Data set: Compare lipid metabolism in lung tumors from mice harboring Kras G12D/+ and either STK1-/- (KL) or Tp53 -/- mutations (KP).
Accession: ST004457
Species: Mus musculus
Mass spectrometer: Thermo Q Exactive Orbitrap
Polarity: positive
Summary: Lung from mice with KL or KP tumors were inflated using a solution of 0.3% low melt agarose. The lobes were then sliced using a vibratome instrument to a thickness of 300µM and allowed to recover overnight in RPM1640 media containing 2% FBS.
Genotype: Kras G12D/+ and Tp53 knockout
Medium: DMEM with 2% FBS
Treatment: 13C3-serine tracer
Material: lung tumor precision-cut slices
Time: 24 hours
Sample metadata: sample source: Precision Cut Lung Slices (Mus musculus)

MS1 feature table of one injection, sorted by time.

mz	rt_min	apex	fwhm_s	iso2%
606.543	15.38	7.9e5	10	-
810.754	15.39	9.0e5	16	-
610.586	15.39	7.2e5	7	-
897.730	15.39	1.4e6	15	-
924.704	15.40	2.0e6	10	-
888.841	15.40	1.7e6	18	-
921.694	15.40	1.4e6	9	-
864.801	15.40	1.2e6	18	-
901.745	15.40	9.1e5	15	-
781.460	15.41	7.1e6	7	7
605.549	15.42	2.1e6	8	-
850.689	15.42	1.2e6	23	-
578.513	15.42	1.0e6	16	-
889.753	15.42	7.5e5	16	-
994.785	15.43	7.3e5	6	-
656.583	15.44	1.3e6	6	-
684.665	15.45	1.2e6	6	-
865.805	15.45	7.3e5	21	-
699.678	15.46	2.4e6	13	16
932.807	15.46	1.8e6	23	-
624.593	15.46	1.5e6	6	-
829.746	15.46	1.1e6	10	-
922.727	15.46	1.1e6	7	-
702.676	15.47	1.9e6	7	-
950.720	15.47	1.8e6	11	25
939.789	15.47	1.5e6	7	-
790.694	15.47	9.9e5	10	-
947.709	15.48	1.1e6	11	-
867.812	15.48	8.9e5	23	-
947.770	15.49	5.8e6	12	-
668.619	15.50	1.7e6	9	-
879.765	15.51	2.9e6	13	-
1475.995	15.51	9.0e5	9	53
573.488	15.52	1.7e6	11	-
636.656	15.52	1.1e6	8	-
670.720	15.52	9.8e5	5	79
674.642	15.52	3.2e6	6	-
828.743	15.52	2.4e6	13	-
675.645	15.52	2.3e6	6	-
1493.022	15.52	1.3e6	8	53
625.519	15.52	1.2e6	27	-
633.582	15.52	1.2e6	10	-
676.624	15.52	1.2e6	7	-
668.714	15.52	8.6e5	7	-
880.679	15.52	7.6e5	8	-
666.707	15.53	6.9e5	7	-
664.700	15.53	6.9e5	5	-
1425.980	15.54	2.8e6	15	53
1447.963	15.54	1.5e6	13	-
658.680	15.54	1.5e6	7	-
784.734	15.54	1.0e6	9	-
788.749	15.54	1.0e6	9	-
974.721	15.54	7.7e5	14	-
574.491	15.54	7.0e5	13	-
878.760	15.55	4.9e6	14	-
1443.007	15.55	3.9e6	14	-
946.727	15.55	1.9e6	9	-
847.756	15.55	1.3e6	7	-
847.679	15.55	1.1e6	19	-
696.686	15.56	6.1e6	7	13
967.758	15.56	5.1e6	30	-
966.755	15.59	7.7e6	31	-
1445.014	15.59	1.6e6	14	-
956.808	15.59	1.2e6	20	-
626.608	15.59	4.0e6	7	-
826.689	15.59	2.2e6	25	-
692.634	15.60	7.6e6	17	-
634.640	15.60	7.0e5	9	-
886.786	15.61	2.4e6	28	-
609.582	15.61	2.4e6	7	-
826.750	15.61	2.1e6	24	-
901.804	15.61	1.1e6	5	-
957.810	15.61	8.3e5	18	-
831.766	15.62	2.4e6	21	-
578.523	15.62	7.9e5	15	-
824.744	15.63	3.9e6	23	-
857.748	15.63	2.5e6	11	-
900.766	15.63	2.3e6	12	-
916.677	15.63	1.1e6	14	-
835.781	15.63	7.1e5	19	-
900.704	15.64	3.5e6	18	-
829.762	15.64	2.7e6	21	-
591.571	15.64	1.9e6	9	-
1517.023	15.64	1.1e6	7	53
682.598	15.64	8.7e5	7	-
897.695	15.65	3.3e6	15	-
953.757	15.65	1.0e6	16	-
913.669	15.65	8.9e5	15	-
1704.511	15.65	8.8e5	18	-
666.667	15.66	4.9e6	6	-
827.753	15.66	3.1e6	21	-
825.747	15.66	3.0e6	22	-
1054.297	15.66	2.7e6	6	90
907.792	15.66	1.2e6	10	-
686.642	15.67	1.6e6	6	-
899.763	15.68	3.4e6	13	-
743.653	15.68	1.5e6	17	-
1541.379	15.68	7.0e5	5	60
904.776	15.69	3.3e6	17	49
901.769	15.69	2.7e6	13	-
